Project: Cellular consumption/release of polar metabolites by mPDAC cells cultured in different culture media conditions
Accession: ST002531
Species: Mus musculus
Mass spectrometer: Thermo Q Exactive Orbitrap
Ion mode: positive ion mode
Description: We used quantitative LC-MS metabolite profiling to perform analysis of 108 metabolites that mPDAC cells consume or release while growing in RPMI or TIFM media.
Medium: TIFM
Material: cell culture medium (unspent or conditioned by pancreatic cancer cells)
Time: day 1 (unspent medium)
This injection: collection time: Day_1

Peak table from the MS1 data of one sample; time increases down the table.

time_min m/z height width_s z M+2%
14.44 274.995 6.4e4 35 - -
14.44 186.149 5.1e4 7 - -
14.46 181.110 2.4e5 5 - -
14.46 452.882 5.8e4 24 - -
14.48 173.118 1.1e5 28 - -
14.48 221.039 5.0e4 5 - -
14.52 75.070 1.0e5 14 - -
14.52 205.905 8.8e4 10 - -
14.52 119.328 4.8e4 11 - -
14.52 74.852 4.5e4 11 - -
14.54 181.155 3.0e5 24 - -
14.54 136.146 1.1e5 11 - -
14.54 216.328 1.0e5 11 - -
14.54 433.243 9.8e4 16 - -
14.54 264.963 8.1e4 25 - -
14.54 81.207 6.2e4 14 - -
14.56 181.129 8.3e5 11 - -
14.56 159.514 2.2e5 23 - -
14.56 176.117 1.0e5 25 - -
14.56 115.618 7.0e4 29 - -
14.56 155.739 6.7e4 24 - -
14.56 237.907 6.4e4 13 - -
14.56 123.886 6.0e4 24 - -
14.56 75.805 5.5e4 16 - -
14.56 72.399 4.6e4 11 - -
14.58 181.123 5.2e5 8 - -
14.58 121.088 3.3e5 26 - -
14.58 200.165 1.7e5 27 - -
14.58 159.460 1.0e5 13 - -
14.58 197.556 9.2e4 31 - -
14.58 85.214 8.8e4 7 - -
14.58 753.795 8.3e4 10 - -
14.58 287.219 8.3e4 18 - -
14.58 469.807 8.2e4 21 - -
14.58 166.997 7.1e4 10 - -
14.58 98.834 6.8e4 20 - -
14.58 99.431 6.1e4 30 - -
14.58 109.254 6.1e4 21 - -
14.58 102.385 5.7e4 13 - -
14.58 119.963 5.4e4 21 - -
14.58 73.610 5.2e4 23 - -
14.60 74.079 7.4e5 24 - -
14.60 159.520 2.2e5 4 - -
14.60 279.160 1.3e5 18 - -
14.60 159.574 1.2e5 29 - -
14.60 256.782 9.7e4 25 - -
14.60 250.890 9.3e4 29 - -
14.60 469.815 8.8e4 26 - -
14.60 89.217 8.8e4 14 - -
14.60 188.445 8.7e4 17 - -
14.60 168.776 8.7e4 25 - -
14.60 132.066 8.3e4 49 - -
14.60 192.273 7.8e4 25 - -
14.60 82.647 7.2e4 16 - -
14.60 93.019 6.8e4 27 - -
14.60 74.540 6.2e4 19 - -
14.60 113.241 6.0e4 13 - -
14.60 88.810 5.9e4 16 - -
14.60 121.251 5.6e4 13 - -
14.60 78.775 5.0e4 21 - -
14.62 159.517 2.2e5 20 - -
14.62 225.103 2.2e5 21 - -
14.62 553.823 1.4e5 7 - -
14.62 92.482 1.0e5 27 - -
14.62 221.040 9.9e4 16 - -
14.62 128.709 8.4e4 18 - -
14.62 149.337 7.8e4 30 - -
14.62 117.451 7.2e4 14 - -
14.62 130.864 7.1e4 11 - -
14.62 146.713 7.1e4 29 - -
14.62 176.484 6.8e4 12 - -
14.62 688.082 6.5e4 7 - -
14.62 152.033 6.5e4 12 - -
14.62 485.011 6.4e4 14 - -
14.62 88.785 6.3e4 26 - -
14.62 506.438 6.3e4 26 - -
14.62 98.829 5.8e4 16 - -
14.62 107.608 5.8e4 31 - -
14.62 94.340 5.2e4 14 - -
14.62 102.889 5.0e4 24 - -
14.62 79.804 4.5e4 12 - -
14.64 203.121 4.3e5 19 - -
14.64 163.129 2.4e5 29 - -
14.64 638.066 1.9e5 24 - -
14.64 128.071 1.8e5 10 - -
14.64 662.506 1.3e5 14 - -
14.64 424.002 1.3e5 18 - -
14.64 90.089 1.1e5 25 - -
14.64 158.093 1.1e5 27 - -
14.64 294.446 9.6e4 23 - -
14.64 158.611 9.0e4 14 - -
14.64 341.053 8.4e4 11 - -
14.64 165.625 8.3e4 24 - -
14.64 138.059 7.7e4 14 - -
14.64 97.534 7.1e4 24 - -
14.64 138.066 6.7e4 11 - -
14.64 90.043 5.4e4 26 - -
14.66 181.150 1.0e6 23 - -
14.66 392.228 1.8e5 23 - -
14.66 335.030 1.6e5 5 - -
14.66 98.842 7.3e4 10 - -
14.66 437.022 7.2e4 18 - -
14.66 94.785 6.8e4 25 - -
14.66 139.051 6.8e4 30 - -
14.66 79.115 6.3e4 26 - -
14.66 133.820 6.2e4 21 - -
14.66 104.427 6.0e4 21 - -
14.68 181.121 4.6e5 25 - -
14.68 181.126 4.0e5 16 - -
14.68 181.158 3.4e5 20 - -
14.68 155.107 1.3e5 36 - -
14.68 130.108 1.2e5 5 - -
14.68 350.414 1.1e5 27 - -
14.68 271.362 1.0e5 27 - -
14.68 133.074 9.3e4 21 - -
14.68 184.731 8.9e4 20 - -
14.68 586.860 8.7e4 22 - -
14.68 160.181 8.0e4 23 - -
14.68 395.816 7.6e4 21 - -
14.68 638.340 7.4e4 16 - -
14.68 312.401 7.4e4 20 - -
14.68 85.214 7.0e4 16 - -
14.68 113.164 6.9e4 19 - -
14.68 98.838 6.7e4 12 - -
14.68 121.901 6.5e4 16 - -
14.68 152.945 6.3e4 23 - -
14.68 86.420 6.1e4 25 - -
14.68 85.261 6.0e4 17 - -
14.68 74.247 5.8e4 10 - -
14.68 81.562 5.8e4 21 - -
14.68 108.151 5.7e4 23 - -
14.68 85.236 5.6e4 20 - -
14.68 80.151 5.2e4 17 - -
14.68 85.218 5.2e4 32 - -
14.70 181.103 2.2e5 24 - -
14.70 129.066 1.8e5 23 - -
14.70 76.031 1.6e5 18 - -
14.70 523.466 1.2e5 30 - -
14.70 163.109 1.2e5 14 - -
14.70 213.094 9.4e4 16 - -
14.70 232.649 9.2e4 27 - -
14.70 384.584 8.8e4 25 - -
14.70 119.329 8.0e4 29 - -
14.70 250.887 7.7e4 7 - -
14.70 98.002 7.0e4 23 - -
14.70 109.809 6.9e4 27 - -
14.70 85.201 6.7e4 27 - -
14.70 85.205 6.3e4 20 - -
14.70 541.359 5.7e4 11 - -
14.72 182.146 5.9e5 27 - -
14.72 179.133 4.3e5 27 - -
14.72 259.117 2.8e5 27 - -
14.72 185.129 1.1e5 11 - -
14.72 753.787 8.7e4 19 - -
14.72 162.562 8.6e4 29 - -
14.72 301.951 7.0e4 30 - -
14.72 104.073 6.1e4 8 - -
14.72 125.920 5.8e4 31 - -
14.74 181.113 4.7e5 26 - -
14.74 186.113 7.4e4 12 - -
14.74 144.157 6.9e4 29 - -
14.76 181.117 6.2e5 13 - -
14.76 662.514 1.1e5 14 - -
14.76 159.456 1.0e5 30 - -
14.76 356.372 9.5e4 26 - -
14.76 144.102 8.6e4 17 - -
14.78 164.930 9.4e4 49 - -
14.78 74.852 6.6e4 26 - -
14.78 84.064 5.7e4 17 - -
14.78 113.241 5.6e4 14 - -
14.80 335.062 9.4e4 5 - -
14.80 133.081 7.3e4 12 - -
14.80 131.082 6.6e4 7 - -
14.80 136.105 6.1e4 10 - -
14.80 103.087 5.7e4 17 - -
14.80 117.452 4.6e4 7 - -
14.80 86.032 4.1e4 14 - -
14.80 81.207 4.0e4 12 - -
14.82 523.456 8.4e4 10 - -
14.82 271.398 6.8e4 7 - -
14.82 287.220 6.1e4 14 - -
14.82 163.109 4.6e4 8 - -
14.84 424.007 6.7e4 10 - -
14.84 134.101 5.7e4 34 - -
14.86 189.124 8.9e4 12 - -
14.86 297.218 8.3e4 11 - -
14.86 208.134 6.0e4 12 - -
14.86 438.380 5.4e4 22 - -
14.86 215.095 4.9e4 23 - -
14.86 135.077 4.2e4 7 - -
14.88 181.109 1.5e5 12 - -
14.88 159.457 5.5e4 11 - -
14.90 166.050 5.2e4 18 - -
14.90 105.111 4.1e4 33 - -
14.92 111.056 4.6e4 14 - -
14.92 84.081 3.7e4 45 - -
14.92 170.137 3.7e4 11 - -
14.94 188.458 4.7e4 6 - -
14.96 212.104 7.3e4 49 - -
14.96 157.170 5.2e4 28 - -
